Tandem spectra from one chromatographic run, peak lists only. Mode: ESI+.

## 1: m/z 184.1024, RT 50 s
159.970; 1.00
126.973; 0.43
160.105; 0.42
97.968; 0.39
160.969; 0.36
105.075; 0.35
131.973; 0.35
184.102; 0.33
125.027; 0.33
141.959; 0.32
162.007; 0.30
142.962; 0.30
114.858; 0.28
125.989; 0.27
167.104; 0.27
107.085; 0.26
108.953; 0.26
149.058; 0.23
153.087; 0.19

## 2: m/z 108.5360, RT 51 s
98.513; 1.00
97.516; 0.60
89.508; 0.28
98.706; 0.18
99.341; 0.16
99.512; 0.15
99.026; 0.14
98.633; 0.10
98.542; 0.07

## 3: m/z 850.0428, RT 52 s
807.997; 1.00
809.005; 0.73
656.010; 0.52
198.087; 0.46
640.195; 0.39
299.919; 0.37
810.002; 0.37
355.948; 0.36
808.102; 0.36
432.928; 0.30
451.962; 0.30
840.825; 0.28
695.959; 0.27
753.872; 0.25
388.981; 0.22
664.951; 0.21
763.042; 0.19
695.000; 0.18
810.597; 0.18
687.724; 0.12
675.992; 0.11
762.010; 0.08

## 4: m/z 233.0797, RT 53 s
233.077; 1.00
208.962; 0.20
217.109; 0.16
217.142; 0.14
215.166; 0.14
132.107; 0.14
151.077; 0.12
193.041; 0.12
194.045; 0.11
216.132; 0.10
216.056; 0.08

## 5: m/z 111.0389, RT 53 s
98.512; 1.00
87.003; 0.58
99.514; 0.29
96.009; 0.28
100.147; 0.27
90.525; 0.27
107.526; 0.26
98.280; 0.15
101.062; 0.11
98.566; 0.05

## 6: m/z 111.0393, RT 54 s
87.003; 1.00
97.036; 0.79
99.013; 0.68
74.973; 0.67

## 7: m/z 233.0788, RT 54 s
233.078; 1.00
175.034; 0.26
220.075; 0.25
216.960; 0.24
217.110; 0.24
215.166; 0.22
125.096; 0.22
141.052; 0.21
214.915; 0.18
231.131; 0.18
178.098; 0.17
106.110; 0.15

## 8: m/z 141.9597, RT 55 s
125.096; 1.00
102.972; 0.97
90.949; 0.68
125.056; 0.68
122.971; 0.63
123.076; 0.63
139.980; 0.45
91.030; 0.25

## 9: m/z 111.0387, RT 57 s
96.010; 1.00
87.005; 0.53
100.034; 0.42
79.020; 0.41
97.033; 0.36
99.013; 0.34
107.914; 0.33
109.034; 0.18
96.999; 0.18
97.107; 0.15

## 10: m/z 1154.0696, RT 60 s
233.076; 1.00
234.084; 0.81
261.113; 0.56
805.928; 0.50
882.659; 0.50
235.095; 0.46
236.805; 0.43
922.015; 0.42
485.186; 0.38
940.792; 0.38
1128.966; 0.33
983.741; 0.30
994.752; 0.30
682.760; 0.30
755.854; 0.24
1091.877; 0.23
914.599; 0.19
944.015; 0.19
82.083; 0.05
167.022; 0.05
1075.230; 0.05

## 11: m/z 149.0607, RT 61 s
149.062; 1.00
131.051; 0.37
105.038; 0.36
113.960; 0.33
130.147; 0.20

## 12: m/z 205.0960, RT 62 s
141.088; 1.00
188.068; 0.81
169.092; 0.78
146.059; 0.67
147.062; 0.67
186.959; 0.66
96.962; 0.64
135.080; 0.64
159.100; 0.60
187.965; 0.60
143.071; 0.57
159.000; 0.55
126.056; 0.54
181.951; 0.53
131.970; 0.51
118.061; 0.43
190.125; 0.34
170.062; 0.24
162.866; 0.22
132.079; 0.13

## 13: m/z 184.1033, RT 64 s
159.968; 1.00
113.961; 0.43
184.104; 0.40
160.970; 0.27
130.967; 0.26
177.987; 0.25
121.102; 0.24
125.027; 0.23
165.089; 0.23
111.080; 0.21
148.973; 0.21
130.067; 0.21
114.957; 0.21
97.967; 0.18
83.053; 0.17
166.099; 0.17
141.958; 0.17
155.064; 0.16
155.961; 0.16
124.080; 0.15
125.063; 0.15
137.097; 0.15

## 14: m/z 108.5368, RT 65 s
98.514; 1.00
106.518; 0.31
86.005; 0.25
99.015; 0.23
97.515; 0.22
89.504; 0.21

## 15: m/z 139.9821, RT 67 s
82.028; 1.00
102.972; 0.87
101.118; 0.75
116.968; 0.45
80.945; 0.44
84.958; 0.44
120.032; 0.44
97.029; 0.41
98.953; 0.36
139.980; 0.33
94.040; 0.05

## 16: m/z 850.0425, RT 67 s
807.999; 1.00
809.005; 0.25
593.027; 0.24
736.032; 0.21
533.915; 0.20
342.262; 0.20
494.805; 0.20
721.964; 0.18
757.397; 0.18
589.976; 0.18
759.861; 0.16
449.956; 0.16
675.998; 0.16
802.152; 0.16
850.055; 0.16
746.543; 0.15
586.009; 0.15
699.031; 0.13
246.917; 0.13
247.927; 0.13
541.243; 0.12
726.710; 0.12

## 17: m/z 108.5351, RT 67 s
98.512; 1.00
87.005; 0.37
97.514; 0.33
98.016; 0.31
87.230; 0.15

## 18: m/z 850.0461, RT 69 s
808.002; 1.00
809.000; 0.57
460.889; 0.47
518.941; 0.39
109.063; 0.37
203.155; 0.34
850.058; 0.33
217.074; 0.31
509.815; 0.29
225.102; 0.28
431.957; 0.27
335.951; 0.26
583.999; 0.25
651.467; 0.25
238.951; 0.23
592.054; 0.22
511.864; 0.21
183.107; 0.21
765.295; 0.21
501.363; 0.19
544.945; 0.19
543.952; 0.17

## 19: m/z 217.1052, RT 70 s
217.109; 1.00
183.103; 0.52
149.982; 0.46
97.103; 0.44
181.125; 0.42
123.081; 0.40
201.115; 0.32
123.118; 0.28
159.010; 0.25
191.052; 0.23
174.940; 0.19

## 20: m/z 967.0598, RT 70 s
922.008; 1.00
251.127; 0.29
435.949; 0.24
556.763; 0.22
962.952; 0.20
923.000; 0.19
684.876; 0.18
249.922; 0.17
677.958; 0.16
250.932; 0.14
337.954; 0.14
545.967; 0.14
789.969; 0.14
678.005; 0.13
946.007; 0.13
851.072; 0.12
931.408; 0.11
453.946; 0.11
927.638; 0.08
927.735; 0.08
935.465; 0.08
658.651; 0.07

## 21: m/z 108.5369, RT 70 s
98.513; 1.00

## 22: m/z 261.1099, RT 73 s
243.127; 1.00
261.113; 0.58
220.122; 0.51
82.026; 0.30
227.000; 0.13

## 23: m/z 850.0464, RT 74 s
808.001; 1.00
610.765; 0.41
228.927; 0.38
563.996; 0.35
245.900; 0.33
602.968; 0.32
847.954; 0.31
498.891; 0.24
642.688; 0.23
808.999; 0.23
523.939; 0.23
675.993; 0.23
676.996; 0.23
472.947; 0.21
695.850; 0.21
748.076; 0.21
783.017; 0.21
610.932; 0.19
787.267; 0.19
812.721; 0.19
670.808; 0.14
850.049; 0.14

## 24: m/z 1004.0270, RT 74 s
943.998; 1.00
157.080; 0.57
945.316; 0.44
617.366; 0.43
789.031; 0.42
857.742; 0.40
846.120; 0.36
942.989; 0.36
611.954; 0.35
923.767; 0.31
944.351; 0.31
944.985; 0.30
719.984; 0.29
941.006; 0.28
83.021; 0.27
912.046; 0.27
800.959; 0.26
944.091; 0.26
686.823; 0.25
482.872; 0.23
958.097; 0.19
929.104; 0.17

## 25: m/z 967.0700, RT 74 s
922.010; 1.00
923.012; 0.45
433.943; 0.36
267.155; 0.34
470.891; 0.34
736.949; 0.34
677.969; 0.33
817.989; 0.33
920.278; 0.33
528.933; 0.32
789.986; 0.32
328.962; 0.30
662.887; 0.30
741.230; 0.29
565.953; 0.28
388.123; 0.27
904.635; 0.27
250.916; 0.27
868.037; 0.26
560.701; 0.23
926.657; 0.22
921.774; 0.21

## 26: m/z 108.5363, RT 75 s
98.514; 1.00
87.004; 0.50
97.533; 0.47
90.945; 0.11

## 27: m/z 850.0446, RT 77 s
808.003; 1.00
850.046; 0.56
299.932; 0.53
453.946; 0.32
437.973; 0.30
716.973; 0.30
136.068; 0.28
237.960; 0.27
419.390; 0.26
330.973; 0.24
249.913; 0.23
368.986; 0.23
391.931; 0.23
441.992; 0.23
755.975; 0.23
443.138; 0.22
451.945; 0.22
703.068; 0.22
781.443; 0.22
454.043; 0.21
499.984; 0.21
810.025; 0.20

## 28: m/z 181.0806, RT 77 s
159.970; 1.00
141.958; 0.50
143.995; 0.48
141.982; 0.46
113.963; 0.42
139.966; 0.42
111.947; 0.36
137.104; 0.36
140.970; 0.36
135.084; 0.36
162.004; 0.35
97.965; 0.31
165.024; 0.30
177.978; 0.29
139.114; 0.26
158.977; 0.24
113.077; 0.23
140.121; 0.23
144.977; 0.21
131.976; 0.20
130.985; 0.08

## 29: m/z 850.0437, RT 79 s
808.003; 1.00
850.036; 0.54
809.004; 0.50
153.004; 0.34
359.965; 0.33
808.080; 0.28
578.971; 0.28
808.125; 0.27
675.977; 0.27
750.143; 0.27
805.923; 0.26
523.953; 0.25
564.931; 0.25
340.994; 0.24
542.799; 0.24
233.908; 0.23
503.814; 0.22
563.992; 0.22
396.914; 0.22
563.911; 0.21
811.531; 0.20
471.957; 0.20

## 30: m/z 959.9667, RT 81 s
959.969; 1.00
136.075; 0.61
157.088; 0.47
507.860; 0.44
407.916; 0.39
173.070; 0.37
902.018; 0.32
953.389; 0.29
957.967; 0.29
709.058; 0.25
713.969; 0.24
322.818; 0.21
759.855; 0.21
518.791; 0.20
958.017; 0.11

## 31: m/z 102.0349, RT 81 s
88.023; 1.00
79.018; 0.54
97.031; 0.46
84.959; 0.37

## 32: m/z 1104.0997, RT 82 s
943.995; 1.00
126.096; 0.53
452.871; 0.52
785.807; 0.46
181.080; 0.43
165.091; 0.42
183.096; 0.38
1084.029; 0.33
678.952; 0.32
1059.966; 0.27
807.024; 0.24
938.714; 0.19
771.765; 0.19
994.858; 0.19
789.997; 0.12

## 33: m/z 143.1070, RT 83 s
91.023; 1.00
125.060; 0.91
125.101; 0.91
97.099; 0.90
107.086; 0.90
125.985; 0.79
76.931; 0.64
126.103; 0.52

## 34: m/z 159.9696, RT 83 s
159.971; 1.00
131.973; 0.64
141.979; 0.58
129.056; 0.55
97.062; 0.48
113.058; 0.46
141.126; 0.46
123.965; 0.45
128.060; 0.45
125.985; 0.42
141.091; 0.42
113.962; 0.41
125.092; 0.41
123.081; 0.38
143.069; 0.38
84.968; 0.14
129.105; 0.07

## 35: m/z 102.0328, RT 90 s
83.052; 1.00
88.023; 0.90
79.018; 0.81
80.015; 0.81
100.034; 0.16

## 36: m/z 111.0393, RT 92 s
99.014; 1.00
87.004; 0.52
79.025; 0.51
88.025; 0.49
96.009; 0.45
79.014; 0.42
109.036; 0.30

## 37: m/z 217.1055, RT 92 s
217.107; 1.00
197.989; 0.36
127.076; 0.33
177.023; 0.31
113.018; 0.31
183.021; 0.29
202.145; 0.29
183.102; 0.21

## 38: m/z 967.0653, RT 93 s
922.002; 1.00
461.986; 0.42
726.275; 0.28
563.231; 0.26
804.208; 0.25
944.974; 0.21
922.963; 0.20
777.408; 0.20
807.165; 0.19
924.987; 0.19
637.663; 0.18
342.902; 0.18
722.760; 0.17
893.684; 0.17
680.056; 0.16
878.093; 0.16
789.293; 0.14
681.628; 0.13
584.840; 0.12
366.124; 0.11
363.800; 0.11
565.966; 0.08

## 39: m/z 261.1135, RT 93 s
261.114; 1.00
243.028; 0.70
225.198; 0.55
149.092; 0.46
215.134; 0.46
243.921; 0.42
133.107; 0.40
125.029; 0.34
198.120; 0.34
221.869; 0.34
135.084; 0.32

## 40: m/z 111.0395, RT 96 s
99.533; 1.00
90.530; 0.58
98.512; 0.52
97.031; 0.43
79.365; 0.40

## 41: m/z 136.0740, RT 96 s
136.072; 1.00
106.993; 0.34

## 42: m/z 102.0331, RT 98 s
88.024; 1.00
89.022; 0.55
97.029; 0.48
79.947; 0.21

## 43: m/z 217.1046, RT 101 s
217.104; 1.00
183.102; 0.78
135.115; 0.52
165.165; 0.51
113.965; 0.47
196.139; 0.44
148.079; 0.43
159.971; 0.41
144.081; 0.39
134.930; 0.32
176.930; 0.31
190.964; 0.30
155.002; 0.24

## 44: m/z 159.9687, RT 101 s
159.966; 1.00
97.967; 0.76
117.959; 0.63
84.961; 0.47
141.963; 0.46
90.977; 0.45
143.998; 0.43
125.992; 0.41
143.083; 0.34

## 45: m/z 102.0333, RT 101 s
91.022; 1.00
97.031; 0.98
88.023; 0.97
79.018; 0.89
89.018; 0.50
97.099; 0.29

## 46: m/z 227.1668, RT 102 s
150.065; 1.00
128.954; 0.94
86.099; 0.78
105.035; 0.77
84.053; 0.64
216.100; 0.52
183.112; 0.51
166.060; 0.49
191.091; 0.48
193.166; 0.48
211.096; 0.46
90.977; 0.44
116.068; 0.43
204.987; 0.43
102.970; 0.41
179.982; 0.41
187.002; 0.41
149.058; 0.40
209.152; 0.39
211.126; 0.38
173.062; 0.36
185.058; 0.34

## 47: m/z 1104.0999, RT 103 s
183.099; 1.00
184.101; 0.50
183.124; 0.36
1035.808; 0.30
1023.382; 0.29
833.141; 0.28
185.045; 0.24
715.143; 0.23
181.082; 0.21
925.029; 0.21
200.042; 0.20
640.890; 0.20
837.186; 0.20
861.816; 0.19
184.126; 0.19
298.138; 0.19
847.346; 0.19
544.801; 0.18
852.939; 0.17
727.862; 0.17
1040.984; 0.17
699.104; 0.16

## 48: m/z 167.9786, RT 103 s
167.978; 1.00
124.976; 0.52
139.978; 0.45
121.097; 0.43
131.972; 0.38
151.077; 0.35
151.011; 0.34
113.941; 0.32
109.080; 0.31
143.993; 0.25
120.981; 0.16
131.926; 0.12

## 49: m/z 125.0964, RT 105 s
107.085; 1.00

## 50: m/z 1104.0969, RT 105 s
183.098; 1.00
892.544; 0.20
183.024; 0.19
184.123; 0.18
943.995; 0.17
184.103; 0.15
861.204; 0.14
187.007; 0.14
185.098; 0.13
790.411; 0.13
878.759; 0.12
144.048; 0.11
941.109; 0.11
900.496; 0.11
782.650; 0.10
1043.359; 0.10
792.189; 0.10
922.015; 0.10
251.118; 0.10
975.037; 0.09
580.952; 0.08
342.258; 0.07

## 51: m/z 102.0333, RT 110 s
88.024; 1.00
97.027; 1.00
79.016; 0.99
89.021; 0.85
100.046; 0.71
85.963; 0.59
89.102; 0.26
90.037; 0.23
81.907; 0.14

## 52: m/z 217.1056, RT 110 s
183.102; 1.00
144.088; 0.41
201.038; 0.40
135.080; 0.35
165.098; 0.33
177.026; 0.22
196.016; 0.11
196.066; 0.06

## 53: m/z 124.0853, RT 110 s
100.033; 1.00
107.087; 0.45
97.027; 0.44
82.020; 0.39
97.066; 0.37
113.033; 0.36
121.849; 0.27
106.991; 0.07

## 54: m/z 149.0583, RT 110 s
149.059; 1.00
112.090; 0.44
131.999; 0.43
101.056; 0.42
99.005; 0.41
123.894; 0.20
105.040; 0.06

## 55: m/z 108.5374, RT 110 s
98.510; 1.00
89.508; 0.41
90.951; 0.34
100.316; 0.12
75.593; 0.04

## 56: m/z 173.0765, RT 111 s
173.080; 1.00
155.101; 0.42
111.113; 0.40
114.090; 0.38
126.101; 0.34
150.013; 0.33
113.058; 0.28
111.086; 0.21
119.024; 0.15

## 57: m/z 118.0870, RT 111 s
118.089; 1.00
97.029; 0.36

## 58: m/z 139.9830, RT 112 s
139.980; 1.00
107.087; 0.55
85.009; 0.41
82.026; 0.34
121.038; 0.30

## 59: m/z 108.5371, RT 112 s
98.016; 1.00
96.011; 0.94
95.014; 0.81
86.003; 0.75
87.005; 0.59

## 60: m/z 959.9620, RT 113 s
959.976; 1.00
958.000; 0.63
626.926; 0.61
132.109; 0.44
636.825; 0.36
825.979; 0.36
825.927; 0.35
885.792; 0.31
779.156; 0.29
822.001; 0.23
776.998; 0.21
547.221; 0.21
673.106; 0.17
663.358; 0.14
456.070; 0.13
912.244; 0.13

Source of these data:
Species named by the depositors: Homo sapiens
Instrument: maXis
Preparation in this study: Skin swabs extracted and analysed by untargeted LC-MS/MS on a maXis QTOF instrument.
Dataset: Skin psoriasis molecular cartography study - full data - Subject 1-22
